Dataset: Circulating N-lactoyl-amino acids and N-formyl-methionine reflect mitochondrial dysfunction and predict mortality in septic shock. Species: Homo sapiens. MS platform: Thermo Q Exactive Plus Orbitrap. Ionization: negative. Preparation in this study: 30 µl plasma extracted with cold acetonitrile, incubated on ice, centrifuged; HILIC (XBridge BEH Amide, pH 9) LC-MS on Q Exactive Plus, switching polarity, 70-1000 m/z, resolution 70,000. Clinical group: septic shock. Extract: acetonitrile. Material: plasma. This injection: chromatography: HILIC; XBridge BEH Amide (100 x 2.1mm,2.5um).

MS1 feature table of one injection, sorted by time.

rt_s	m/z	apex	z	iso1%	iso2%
144	478.294	1.4e5	-	-	-
144	500.279	1.3e5	-	-	-
144	480.310	1.1e5	-	-	-
144	175.072	8.4e4	-	-	-
144	411.120	8.3e4	-	-	-
144	160.040	8.1e4	-	-	-
144	163.043	5.5e4	-	-	-
144	302.074	4.4e4	-	-	-
144	228.160	3.8e4	-	-	-
144	224.060	3.7e4	-	-	-
144	556.326	3.3e4	-	-	-
144	125.900	3.3e4	-	-	-
144	171.020	2.9e4	-	-	-
145	241.075	2.6e5	-	-	-
145	275.055	1.7e5	-	-	-
145	609.242	6.8e4	-	-	-
145	249.063	4.4e4	-	-	-
145	131.076	4.4e4	-	-	-
145	84.029	4.4e4	-	-	-
146	127.040	2.5e5	-	-	-
146	110.036	1.4e5	-	-	-
146	454.133	6.2e4	-	-	-
146	248.111	5.8e4	-	-	-
146	277.052	5.1e4	-	-	-
148	432.151	2.8e5	1	21	-
148	469.081	1.4e5	1	27	-
148	427.114	1.2e5	-	-	-
149	134.895	3.8e5	-	-	-
149	476.279	1.7e5	-	-	-
149	163.113	7.5e4	-	-	-
149	407.129	6.8e4	-	-	-
149	406.136	4.3e4	-	-	-
149	217.031	4.0e4	-	-	-
150	194.046	3.7e5	-	-	-
150	169.123	2.0e5	-	-	-
150	263.044	6.7e4	-	-	-
151	145.051	6.9e5	-	-	-
151	534.251	1.7e5	1	27	-
151	85.066	1.7e5	-	-	-
151	227.067	1.6e5	-	-	-
151	447.239	9.0e4	-	-	-
151	187.098	5.7e4	-	-	-
151	369.231	4.1e4	-	-	-
153	236.093	8.2e5	1	15	-
153	391.137	6.9e5	1	20	-
153	175.098	6.8e5	1	10	-
153	657.332	5.8e5	1	39	9
153	256.629	3.7e5	2	36	-
153	143.083	1.7e5	-	-	-
153	427.180	1.6e5	-	-	-
153	441.249	1.6e5	1	27	-
153	469.227	1.4e5	1	37	-
153	510.253	1.2e5	-	-	-
153	307.191	1.2e5	-	-	-
153	407.112	1.1e5	-	-	-
153	181.051	1.1e5	-	-	-
153	136.017	1.1e5	-	-	-
153	124.052	1.0e5	-	-	-
153	174.955	9.7e4	-	-	-
153	452.279	9.4e4	-	-	-
153	337.130	8.9e4	-	-	-
153	254.961	8.9e4	-	-	-
153	319.140	8.5e4	-	-	-
153	280.622	7.9e4	-	-	-
153	184.000	7.9e4	-	-	-
153	459.170	7.0e4	-	-	-
153	245.103	6.5e4	-	-	-
153	164.978	6.0e4	-	-	-
153	159.066	5.9e4	-	-	-
153	465.322	5.4e4	-	-	-
153	241.217	5.1e4	-	-	-
153	148.077	4.6e4	-	-	-
153	230.119	4.5e4	-	-	-
153	511.218	4.0e4	-	-	-
154	83.025	9.8e5	-	-	-
154	119.017	9.7e5	-	-	-
154	471.242	9.0e5	1	28	-
154	213.086	8.8e5	2	20	-
154	204.067	7.8e5	1	14	-
154	254.623	7.3e5	2	31	-
154	129.056	5.1e5	-	-	-
154	157.087	5.0e5	-	-	-
154	76.970	4.8e5	-	-	-
154	103.015	4.2e5	-	-	-
154	185.118	3.5e5	-	-	-
154	75.009	3.5e5	-	-	-
154	429.195	3.3e5	-	-	-
154	315.136	2.8e5	2	37	-
154	154.947	2.8e5	-	-	-
154	446.291	2.4e5	1	36	-
154	176.984	2.4e5	-	-	-
154	335.152	2.2e5	2	34	-
154	170.082	2.2e5	-	-	-
154	469.172	2.1e5	-	-	-
154	173.957	1.8e5	-	-	-
154	351.165	1.6e5	2	43	-
154	351.147	1.4e5	2	46	-
154	350.138	1.4e5	-	-	-
154	327.154	1.4e5	2	57	-
154	312.127	1.2e5	-	-	-
